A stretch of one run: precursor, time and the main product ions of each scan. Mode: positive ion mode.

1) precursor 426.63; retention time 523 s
409.59	100
391.56	98
377.53	83
331.48	58
359.50	52
409.56	50
349.51	49
363.54	42
377.50	38
317.45	37
313.45	36
345.51	36
426.63	34
299.42	32
349.47	29
373.53	29

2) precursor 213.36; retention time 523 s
57.09	100
121.22	56
195.33	49
177.30	28
119.20	27
93.16	25
123.20	24
153.24	21
105.17	18
111.19	18
107.19	16
79.13	15
139.25	14
75.12	12
125.22	11
149.28	11
55.07	6

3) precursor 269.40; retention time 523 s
195.29	100
237.35	58
167.27	38
149.24	32
191.30	27
209.32	26
123.20	23
107.19	23
177.27	19
121.22	18
269.41	18
135.21	16
139.25	14
219.32	14
109.21	13
137.23	11
115.15	4

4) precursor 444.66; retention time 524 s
409.59	100
377.53	92
395.56	87
395.53	81
349.51	66
427.62	59
317.45	54
427.58	49
409.56	48
331.48	48
349.47	46
367.54	45
444.75	44
367.50	41
335.44	39
289.39	39
381.57	38

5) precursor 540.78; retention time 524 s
505.71	100
173.55	81
491.68	80
505.74	69
491.64	65
427.60	60
523.74	58
473.65	58
505.67	57
445.63	52
523.77	48
506.71	48
540.78	45
524.74	43
413.57	42
473.61	40
463.62	39
459.66	39
523.70	38
487.72	37
445.59	35
449.63	35
473.69	34
431.60	33
459.62	33
417.57	33
463.66	33
441.59	32

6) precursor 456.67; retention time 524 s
421.60	100
407.57	75
439.63	74
389.55	61
361.52	54
407.54	46
379.55	41
456.67	40
393.58	40
439.60	37
347.49	36
403.57	35
361.49	34
329.46	34
343.49	31
421.57	29
375.55	29
439.67	16

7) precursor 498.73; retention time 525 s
463.66	100
449.63	98
431.60	71
481.68	68
403.57	54
463.69	51
449.59	46
385.55	41
464.66	40
481.65	39
445.66	39
435.63	37
389.54	37
421.60	35
498.73	34
445.63	34
417.57	33
371.52	33
173.55	32
403.54	31
463.62	31
450.63	31
482.69	28
449.66	23
481.72	21
482.65	18

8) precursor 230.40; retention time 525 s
198.35	100
135.25	37
153.28	24
69.14	24
152.29	17
107.19	10
93.16	10
97.16	10
170.32	7
95.18	7
163.27	6
81.15	6
67.12	5
83.17	5
79.13	5
121.22	5

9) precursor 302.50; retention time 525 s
253.39	100
207.34	76
235.37	76
189.31	50
217.34	40
67.12	28
151.23	23
171.29	21
285.45	20
123.20	18
147.26	18
173.30	12
141.23	11
267.42	9
105.17	8
199.31	7

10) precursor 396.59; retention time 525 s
379.55	100
396.68	79
361.52	77
319.47	63
347.49	59
378.65	52
301.44	49
333.50	45
329.46	38
287.41	37
379.51	35
319.43	32
259.39	32
396.60	31
241.36	30
315.47	28
273.42	27
305.44	27

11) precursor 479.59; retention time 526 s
479.59	100
89.13	28
105.17	17
119.20	16
93.16	15
117.19	15
131.22	15
157.26	14
479.66	14
211.36	12
159.27	11
145.24	10
143.23	10
129.20	10
171.29	9
91.14	9
79.13	9
133.23	9
463.66	6
479.70	4
445.66	3

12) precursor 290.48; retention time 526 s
177.30	100
209.36	76
159.27	39
223.35	30
195.33	23
81.15	18
255.41	18
205.33	18
135.25	16
237.38	14
149.28	11
95.18	11
125.18	11
139.21	10
67.12	9
111.15	9
290.35	4

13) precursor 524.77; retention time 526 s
524.78	100
489.70	25
507.72	20
436.68	18
475.67	17
420.67	16
457.64	15
429.62	13
475.63	13
489.66	12
507.69	12
490.70	10
508.73	10
471.67	10
524.73	10
457.60	9
437.68	9
443.61	8
447.61	8
489.73	8
471.70	8
447.64	8
415.59	7
490.66	7
429.58	7
443.64	7
411.59	7
421.67	7

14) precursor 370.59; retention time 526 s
335.52	100
233.35	19
353.55	18
336.52	18
353.51	15
205.33	15
251.38	13
261.37	12
215.32	11
370.59	11
293.43	11
335.48	11
321.45	11
275.40	10
187.30	8
307.46	8

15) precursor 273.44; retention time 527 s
177.30	100
159.27	48
209.36	35
81.15	34
195.33	26
223.35	24
135.25	23
67.12	19
149.28	19
93.16	18
205.33	18
111.15	17
95.18	17
139.21	15
273.42	12
133.23	9
215.26	4
175.19	4
187.20	3

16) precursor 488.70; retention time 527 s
421.57	100
488.78	95
439.60	94
421.60	85
453.63	78
453.66	77
173.54	65
393.54	62
439.63	61
379.51	51
403.57	48
333.46	44
407.54	43
435.63	42
361.49	40
375.55	40
471.66	37
407.57	37
411.57	37
488.75	31
488.71	26
488.68	23

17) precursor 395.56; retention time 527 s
379.55	100
361.52	72
395.56	60
347.49	44
301.44	43
257.37	42
303.42	41
317.45	39
285.39	39
363.50	35
333.50	34
379.52	33
335.48	32
319.47	31
364.50	31
275.40	30

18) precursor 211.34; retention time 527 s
211.34	100
133.23	97
179.28	91
183.32	79
151.26	73
105.17	40
147.26	38
165.29	38
107.19	34
81.15	30
111.19	26
57.09	25
93.16	25
91.14	24
55.07	23
95.18	22
161.26	21
101.12	3
69.10	2
81.11	2
73.10	2

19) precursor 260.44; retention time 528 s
211.34	100
183.32	62
165.29	13
147.26	13
111.19	7
193.31	5
151.26	5
57.09	5
107.19	5
81.15	4
175.29	4
133.23	4
111.15	3
105.17	3
55.07	3
93.16	3
123.24	3
101.12	2

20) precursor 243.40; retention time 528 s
183.32	100
211.34	69
147.26	27
165.29	27
107.19	16
111.19	15
81.15	13
57.09	13
193.31	12
175.19	12
105.17	10
55.07	10
95.18	10
151.26	10
93.16	9
133.23	8
111.15	8
202.42	7
101.12	5

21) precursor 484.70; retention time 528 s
451.64	100
437.61	80
419.59	77
437.58	55
391.56	52
469.67	47
359.50	41
387.53	40
405.56	40
373.53	40
377.53	38
452.65	35
409.59	34
438.62	34
451.68	34
401.56	34
433.61	33
451.61	31
433.65	30
470.68	17

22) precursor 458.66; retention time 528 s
411.57	100
393.54	92
425.60	78
333.46	73
365.52	67
379.51	56
361.49	46
351.49	41
305.44	40
291.41	40
287.41	38
173.55	37
411.54	36
383.55	35
301.41	35
412.58	35

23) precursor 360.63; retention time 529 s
342.60	100
158.27	91
190.33	63
172.30	58
140.25	53
324.57	47
95.18	29
343.61	20
155.26	19
123.20	17
360.63	16
81.15	13
311.46	10
301.44	9
283.40	9
311.42	8
129.15	5

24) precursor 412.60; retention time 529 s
395.56	100
363.50	88
377.53	75
377.57	68
335.48	57
317.45	52
345.51	50
345.48	47
303.42	43
349.51	39
257.37	36
395.60	33
275.40	28
317.49	27
321.45	26
229.35	26

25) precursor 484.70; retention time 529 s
449.63	100
435.60	92
467.65	85
449.66	79
417.57	64
389.55	59
435.63	51
417.60	50
407.57	46
357.49	44
403.58	41
467.69	41
431.63	41
421.60	39
375.52	38
431.60	34
403.54	31
371.52	31
389.58	30
468.66	30
484.74	26
484.70	21
450.67	18

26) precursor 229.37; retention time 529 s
179.28	100
151.26	71
133.23	50
211.34	25
109.21	13
161.26	12
105.17	10
107.19	7
81.15	7
119.20	6
183.32	6
91.14	5
123.24	5
93.16	5
197.31	4
215.34	4

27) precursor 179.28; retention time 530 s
133.23	100
151.26	99
105.17	47
179.28	44
91.14	21
81.15	18
161.26	16
93.16	10
109.17	10
119.20	10
123.20	10
67.12	9
79.13	9
107.19	8
95.18	7
109.21	6
55.07	3

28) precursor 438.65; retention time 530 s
421.60	100
403.57	82
389.54	77
371.52	57
438.65	49
343.49	47
361.52	46
375.55	39
329.46	35
403.61	35
315.47	33
325.47	31
438.61	30
421.57	30
357.52	28
311.44	27

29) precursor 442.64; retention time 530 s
393.54	100
425.60	84
407.57	83
347.49	58
375.52	57
365.52	47
407.61	44
333.46	37
379.55	36
315.43	35
361.49	30
329.46	29
393.58	28
375.55	28
287.41	26
442.73	25
319.47	25

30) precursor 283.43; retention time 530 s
223.35	100
173.27	60
191.30	58
179.28	57
251.38	56
145.25	51
205.33	48
131.22	41
219.32	38
283.43	21
151.26	21
163.27	19
177.27	16
201.29	16
147.23	14
233.35	14

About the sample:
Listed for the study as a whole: Synechococcus, environmental samples
Mass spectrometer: Orbitrap ID-X
Preparation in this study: Solid-phase extraction (PPL) of marine DOM and algal extracts; LC-MS/MS on Orbitrap ID-X, positive mode, data-dependent MS2.
Material: marine dissolved organic matter
Method: Orbitrap ID-X, positive mode, MS2
Extract: PPL solid-phase extraction
Dataset: DOM Interlab-LCMS 2021 - lab13
